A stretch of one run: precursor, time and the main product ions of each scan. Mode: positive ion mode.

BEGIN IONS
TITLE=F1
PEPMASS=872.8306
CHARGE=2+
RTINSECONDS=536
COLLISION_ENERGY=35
226.951 999
173.460 613
430.913 335
362.926 289
158.963 252
770.850 173
634.873 132
702.860 122
498.901 117
566.890 111
838.833 89
294.938 64
667.768 59
276.091 57
906.817 55
1292.666 54
589.033 54
303.136 49
END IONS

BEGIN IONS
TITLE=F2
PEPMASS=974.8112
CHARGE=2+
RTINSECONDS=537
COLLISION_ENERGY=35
226.951 999
430.913 599
362.926 434
566.886 366
173.460 278
498.900 242
158.964 231
634.874 160
702.860 137
294.938 65
770.850 58
974.807 32
END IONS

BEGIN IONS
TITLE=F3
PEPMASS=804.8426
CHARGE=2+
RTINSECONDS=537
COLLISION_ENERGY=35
226.951 999
173.462 782
430.913 335
158.964 303
362.926 266
702.862 248
498.900 180
566.887 177
634.874 145
770.846 144
839.539 108
1359.032 105
1314.895 100
1386.406 97
993.368 92
1101.354 92
509.890 91
1006.150 86
END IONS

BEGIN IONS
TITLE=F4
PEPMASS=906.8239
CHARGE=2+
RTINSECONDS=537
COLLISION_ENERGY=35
226.951 999
430.913 496
362.926 364
498.900 226
566.886 216
158.964 215
634.873 99
173.463 57
702.861 57
294.938 49
END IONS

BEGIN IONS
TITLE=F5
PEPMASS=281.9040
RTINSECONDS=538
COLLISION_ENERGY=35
90.976 999
69.080 151
237.806 147
249.243 138
149.850 135
92.878 134
260.099 126
85.040 125
69.102 125
236.914 123
176.010 116
END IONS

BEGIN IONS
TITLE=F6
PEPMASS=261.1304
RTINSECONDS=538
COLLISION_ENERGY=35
261.130 999
141.858 91
228.790 84
73.099 80
END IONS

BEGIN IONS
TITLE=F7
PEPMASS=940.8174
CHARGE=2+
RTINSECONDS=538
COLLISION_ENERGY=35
226.951 999
173.459 494
430.913 422
362.926 288
838.837 168
158.963 154
498.901 144
442.767 135
634.871 128
251.510 122
298.802 121
1264.320 121
1195.120 120
528.019 117
252.476 113
586.054 109
312.449 101
158.727 92
END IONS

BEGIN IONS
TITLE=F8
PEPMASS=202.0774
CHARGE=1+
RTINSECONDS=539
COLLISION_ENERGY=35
202.077 999
88.927 39
106.135 36
74.928 35
END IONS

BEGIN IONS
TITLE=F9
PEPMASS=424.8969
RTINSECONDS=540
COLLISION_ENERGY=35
90.976 999
220.934 913
288.921 428
400.073 217
137.875 208
315.375 196
105.026 183
141.921 170
154.169 170
END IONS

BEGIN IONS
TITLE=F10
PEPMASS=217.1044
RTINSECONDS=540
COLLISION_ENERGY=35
80.948 999
217.104 435
90.976 201
155.070 119
106.888 92
144.012 84
END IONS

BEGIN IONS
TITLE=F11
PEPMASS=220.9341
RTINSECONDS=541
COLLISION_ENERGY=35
90.976 999
147.356 663
173.460 650
147.364 598
147.374 523
147.346 392
89.555 340
58.727 300
164.531 298
157.719 295
70.780 281
72.158 279
135.295 276
57.302 259
61.825 238
END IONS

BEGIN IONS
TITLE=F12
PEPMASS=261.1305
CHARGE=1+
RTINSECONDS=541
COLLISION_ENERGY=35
261.130 999
173.463 861
99.517 220
55.006 195
58.590 191
196.719 182
60.663 174
END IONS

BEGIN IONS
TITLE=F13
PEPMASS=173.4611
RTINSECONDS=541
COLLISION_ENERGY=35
173.458 999
148.118 565
126.764 528
114.188 519
98.607 505
144.435 474
63.659 472
117.389 455
73.116 451
54.100 446
END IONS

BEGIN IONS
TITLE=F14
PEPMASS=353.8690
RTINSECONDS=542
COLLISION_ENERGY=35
258.894 999
325.873 866
213.895 697
103.075 669
87.044 659
275.897 611
147.092 590
263.873 549
92.027 522
283.289 522
286.033 482
75.063 469
END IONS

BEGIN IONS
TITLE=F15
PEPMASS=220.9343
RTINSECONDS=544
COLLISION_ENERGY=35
90.976 999
174.068 353
174.002 317
61.094 300
93.116 294
60.944 261
END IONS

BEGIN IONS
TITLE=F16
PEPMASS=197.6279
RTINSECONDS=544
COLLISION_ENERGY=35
91.054 999
58.065 760
59.073 410
70.025 258
END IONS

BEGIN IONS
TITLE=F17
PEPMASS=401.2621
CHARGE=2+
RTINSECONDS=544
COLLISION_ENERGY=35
173.459 999
147.356 829
147.365 702
147.375 671
89.059 651
218.293 537
667.544 464
147.346 452
174.318 443
222.364 442
147.338 402
319.848 392
184.901 389
135.490 378
129.339 366
147.932 362
133.086 359
122.371 342
END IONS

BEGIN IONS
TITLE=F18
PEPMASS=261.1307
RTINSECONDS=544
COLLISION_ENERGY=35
261.130 999
173.462 762
181.561 382
164.104 370
101.809 367
59.355 325
END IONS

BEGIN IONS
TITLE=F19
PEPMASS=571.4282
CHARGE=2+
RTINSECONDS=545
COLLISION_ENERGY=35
173.458 999
173.467 306
133.085 154
455.478 139
599.600 117
183.454 112
809.246 111
320.936 106
405.016 97
637.922 97
255.215 92
206.885 92
245.458 84
124.401 81
119.036 70
129.286 69
133.133 69
119.740 69
END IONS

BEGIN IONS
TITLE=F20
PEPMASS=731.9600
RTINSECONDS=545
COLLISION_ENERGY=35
89.060 999
133.086 454
254.171 351
202.788 301
224.753 286
541.664 282
END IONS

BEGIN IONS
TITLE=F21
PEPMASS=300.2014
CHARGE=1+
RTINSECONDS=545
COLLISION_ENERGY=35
164.920 999
71.906 499
124.097 483
208.975 478
115.015 474
131.081 472
236.199 433
146.095 429
211.860 427
66.967 401
END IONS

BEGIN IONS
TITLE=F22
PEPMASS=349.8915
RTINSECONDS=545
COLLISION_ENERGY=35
90.976 999
227.240 282
180.196 247
142.071 238
79.053 236
123.916 205
133.073 193
END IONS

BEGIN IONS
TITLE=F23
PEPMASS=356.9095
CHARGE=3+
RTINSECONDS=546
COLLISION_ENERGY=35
220.933 999
296.294 704
288.921 642
147.361 569
147.351 497
147.370 463
173.458 452
173.465 452
147.340 367
147.379 347
439.062 341
687.825 338
353.366 336
378.077 285
221.366 276
174.875 266
133.748 260
135.780 255
END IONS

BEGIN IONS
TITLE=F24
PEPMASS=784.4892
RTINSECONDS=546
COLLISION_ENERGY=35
133.085 999
89.059 966
523.293 937
676.614 706
517.778 606
602.003 605
297.125 601
432.112 558
193.173 533
172.987 521
172.803 456
138.820 453
165.167 432
98.085 348
93.900 322
95.129 267
END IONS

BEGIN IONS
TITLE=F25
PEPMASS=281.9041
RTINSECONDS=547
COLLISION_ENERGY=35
90.976 999
173.462 619
101.241 355
147.241 351
252.262 341
106.221 320
64.223 310
124.365 307
104.180 307
213.399 305
120.332 299
70.611 275
89.634 275
END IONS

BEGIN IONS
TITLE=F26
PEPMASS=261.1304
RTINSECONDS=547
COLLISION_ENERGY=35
261.130 999
218.987 337
139.137 310
73.106 232
132.154 231
END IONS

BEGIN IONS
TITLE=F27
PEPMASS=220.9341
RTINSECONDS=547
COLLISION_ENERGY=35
90.976 999
173.457 942
173.466 512
161.766 331
103.486 304
99.839 290
93.932 284
60.032 279
END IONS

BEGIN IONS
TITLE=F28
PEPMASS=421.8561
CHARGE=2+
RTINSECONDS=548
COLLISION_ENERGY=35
173.461 999
325.873 603
843.948 348
480.816 345
728.610 297
368.534 290
284.141 286
281.953 281
222.338 276
212.343 275
162.903 267
146.783 261
163.095 256
172.360 255
135.664 254
173.047 246
119.053 231
122.516 212
END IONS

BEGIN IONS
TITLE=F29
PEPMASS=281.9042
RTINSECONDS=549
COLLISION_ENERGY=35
90.976 999
173.458 525
252.552 304
105.530 281
122.644 271
173.466 262
146.712 253
82.477 248
84.709 235
86.585 225
END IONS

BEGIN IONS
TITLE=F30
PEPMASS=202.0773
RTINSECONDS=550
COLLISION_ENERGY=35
202.077 999
98.060 101
143.081 71
70.065 68
157.108 43
171.844 34
74.964 30
102.025 27
END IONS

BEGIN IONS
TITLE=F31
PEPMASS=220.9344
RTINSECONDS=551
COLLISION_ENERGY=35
147.363 999
90.976 985
147.354 766
147.344 571
147.372 539
173.464 523
181.446 437
61.143 420
68.718 387
53.315 377
63.403 373
99.235 371
69.264 368
68.564 334
END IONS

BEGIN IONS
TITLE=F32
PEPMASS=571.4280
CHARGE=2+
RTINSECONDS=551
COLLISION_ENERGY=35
173.463 999
173.451 270
199.125 225
1116.908 207
546.756 182
672.672 173
805.539 161
433.951 150
198.082 148
237.723 143
133.085 137
173.475 127
164.957 124
124.141 117
112.287 99
128.433 98
118.530 96
END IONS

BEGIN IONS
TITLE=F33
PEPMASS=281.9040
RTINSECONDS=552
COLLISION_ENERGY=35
90.976 999
105.132 216
261.327 214
84.937 207
186.877 204
222.031 185
END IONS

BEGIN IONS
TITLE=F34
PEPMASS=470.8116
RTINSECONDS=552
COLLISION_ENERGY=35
374.756 999
310.817 978
134.928 925
258.785 872
313.309 855
153.152 813
137.124 770
END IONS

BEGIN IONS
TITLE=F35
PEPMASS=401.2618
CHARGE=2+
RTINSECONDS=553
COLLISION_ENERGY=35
173.462 999
249.073 149
125.992 140
89.059 128
159.119 121
114.185 106
123.289 101
121.460 98
110.337 91
97.267 84
94.066 77
90.602 70
END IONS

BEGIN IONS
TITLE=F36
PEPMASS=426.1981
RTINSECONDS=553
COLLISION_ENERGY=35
228.135 999
374.400 964
167.908 756
210.808 756
98.038 755
101.892 743
END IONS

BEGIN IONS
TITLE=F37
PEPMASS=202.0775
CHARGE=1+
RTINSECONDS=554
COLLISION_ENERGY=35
202.077 999
173.458 88
179.669 43
116.696 40
190.358 39
84.420 36
117.746 35
56.531 33
156.782 32
55.722 31
60.530 30
58.893 29
129.490 28
END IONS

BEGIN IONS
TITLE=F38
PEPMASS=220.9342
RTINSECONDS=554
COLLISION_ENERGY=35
173.462 999
147.360 984
90.976 968
147.368 893
147.350 865
147.376 583
64.141 483
211.459 439
147.342 428
60.334 417
127.806 412
71.557 407
147.386 397
66.277 387
84.678 374
131.304 369
60.719 366
END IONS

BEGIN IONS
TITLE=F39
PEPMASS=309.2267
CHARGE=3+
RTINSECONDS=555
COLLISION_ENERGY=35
173.457 999
173.466 449
299.005 313
264.830 254
352.551 239
410.101 238
241.407 237
198.724 226
495.487 225
232.375 220
153.662 213
154.111 203
161.019 191
148.667 170
147.887 167
114.849 163
134.214 162
122.393 159
END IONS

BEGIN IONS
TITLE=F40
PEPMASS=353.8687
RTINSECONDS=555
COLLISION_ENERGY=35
103.075 999
87.044 829
258.893 752
325.873 696
138.117 531
128.138 526
328.020 460
END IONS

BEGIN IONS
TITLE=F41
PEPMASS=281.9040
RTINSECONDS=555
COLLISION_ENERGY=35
90.976 999
173.462 833
248.279 251
136.238 210
106.554 208
182.991 205
103.436 203
83.527 202
163.767 191
82.617 190
73.261 189
END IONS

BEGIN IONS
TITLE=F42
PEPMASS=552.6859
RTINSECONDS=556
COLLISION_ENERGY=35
89.059 999
177.112 697
133.085 457
525.097 434
363.111 404
464.520 364
78.876 345
74.996 339
END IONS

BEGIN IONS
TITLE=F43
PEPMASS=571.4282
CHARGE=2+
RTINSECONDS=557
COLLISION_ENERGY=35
147.361 999
147.371 793
173.458 728
147.350 700
133.085 694
1075.365 572
839.106 554
337.025 512
482.350 510
356.918 505
516.620 486
173.465 481
455.001 475
332.439 471
232.673 467
308.881 447
179.770 440
277.993 427
END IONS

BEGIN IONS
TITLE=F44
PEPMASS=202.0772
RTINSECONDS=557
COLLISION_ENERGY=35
202.077 999
102.091 48
61.017 34
94.115 31
123.866 28
END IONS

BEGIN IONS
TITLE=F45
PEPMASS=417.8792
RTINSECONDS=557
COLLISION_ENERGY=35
90.976 999
281.904 261
158.963 169
154.925 144
75.876 141
201.849 136
99.956 132
END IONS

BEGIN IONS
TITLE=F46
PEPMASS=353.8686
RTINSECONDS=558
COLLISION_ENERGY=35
258.894 999
325.873 971
307.862 949
213.067 694
341.002 656
213.897 647
304.859 639
276.784 574
325.218 554
132.890 533
181.918 524
62.995 523
64.012 506
END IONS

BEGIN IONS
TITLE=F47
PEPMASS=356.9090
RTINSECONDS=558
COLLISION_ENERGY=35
90.976 999
220.934 727
296.293 668
155.103 387
266.250 349
231.742 341
90.961 327
141.148 303
END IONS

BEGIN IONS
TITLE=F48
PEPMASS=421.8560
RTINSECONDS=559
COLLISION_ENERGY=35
173.457 999
325.873 909
173.466 898
94.729 521
245.651 515
99.679 495
66.140 493
77.943 485
99.418 480
222.033 474
140.398 465
97.190 439
115.790 435
88.738 421
END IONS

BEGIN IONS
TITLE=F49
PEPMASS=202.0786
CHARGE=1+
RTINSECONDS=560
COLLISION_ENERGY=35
202.077 999
62.060 41
102.091 41
100.006 40
182.165 34
126.846 32
69.058 32
END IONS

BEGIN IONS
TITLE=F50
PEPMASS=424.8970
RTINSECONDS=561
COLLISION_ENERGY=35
220.934 999
90.976 773
288.921 630
139.856 239
335.684 234
89.059 233
98.982 222
246.814 219
END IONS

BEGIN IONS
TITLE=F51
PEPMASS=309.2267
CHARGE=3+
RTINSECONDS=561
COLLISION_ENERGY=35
173.458 999
664.799 216
551.507 201
362.719 180
443.024 178
564.945 175
396.464 174
202.551 166
137.346 148
227.110 145
159.148 140
124.262 134
132.496 122
103.759 94
97.503 91
101.208 91
106.034 85
END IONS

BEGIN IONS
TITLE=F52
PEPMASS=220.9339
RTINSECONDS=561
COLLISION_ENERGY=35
90.976 999
173.464 361
83.522 215
53.429 213
117.479 204
95.409 201
56.473 198
70.496 197
133.298 187
142.509 186
71.386 170
END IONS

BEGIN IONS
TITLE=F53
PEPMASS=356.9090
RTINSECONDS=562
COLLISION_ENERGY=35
220.934 999
90.976 989
135.081 281
288.922 266
353.414 261
340.797 229
224.887 227
77.044 211
69.908 209
END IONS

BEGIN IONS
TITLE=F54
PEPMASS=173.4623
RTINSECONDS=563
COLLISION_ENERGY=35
86.060 999
131.881 826
70.065 779
165.885 764
80.895 644
END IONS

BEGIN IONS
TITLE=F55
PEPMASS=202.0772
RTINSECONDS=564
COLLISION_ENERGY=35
202.077 999
58.065 40
63.939 32
61.093 32
114.079 31
138.960 29
END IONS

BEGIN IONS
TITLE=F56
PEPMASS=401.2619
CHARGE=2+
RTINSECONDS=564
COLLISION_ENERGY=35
147.344 999
173.463 987
147.363 953
147.354 795
450.987 634
147.372 606
481.170 600
468.379 574
147.380 543
358.315 511
160.665 490
476.267 487
255.150 484
156.352 476
294.490 450
162.799 448
202.821 444
163.713 423
END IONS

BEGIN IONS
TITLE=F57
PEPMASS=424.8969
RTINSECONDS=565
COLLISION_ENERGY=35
220.934 999
90.976 796
288.921 505
335.413 222
409.343 204
405.802 186
154.037 179
END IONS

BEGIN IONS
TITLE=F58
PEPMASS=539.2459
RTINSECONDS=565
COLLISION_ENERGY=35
306.279 999
369.657 959
271.718 945
358.986 882
253.320 878
219.758 864
79.053 766
79.925 740
END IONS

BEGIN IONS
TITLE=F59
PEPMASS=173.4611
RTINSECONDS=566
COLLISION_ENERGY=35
70.065 999
86.060 422
77.033 395
55.064 352
END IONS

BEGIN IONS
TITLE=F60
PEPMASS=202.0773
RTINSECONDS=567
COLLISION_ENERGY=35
202.077 999
102.091 53
70.065 44
177.851 29
100.875 29
END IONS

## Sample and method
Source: Homo sapiens
Mass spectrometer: Obitrap ID-X Tribrid
Study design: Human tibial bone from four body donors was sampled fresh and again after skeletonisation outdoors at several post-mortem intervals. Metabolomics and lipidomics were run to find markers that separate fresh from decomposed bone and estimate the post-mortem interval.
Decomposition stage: Skeletonised
Material: tibial bone
Method: HILIC, positive ESI, metabolomics
Time: 219 days post-mortem
Clinical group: deceased body donor
Dataset: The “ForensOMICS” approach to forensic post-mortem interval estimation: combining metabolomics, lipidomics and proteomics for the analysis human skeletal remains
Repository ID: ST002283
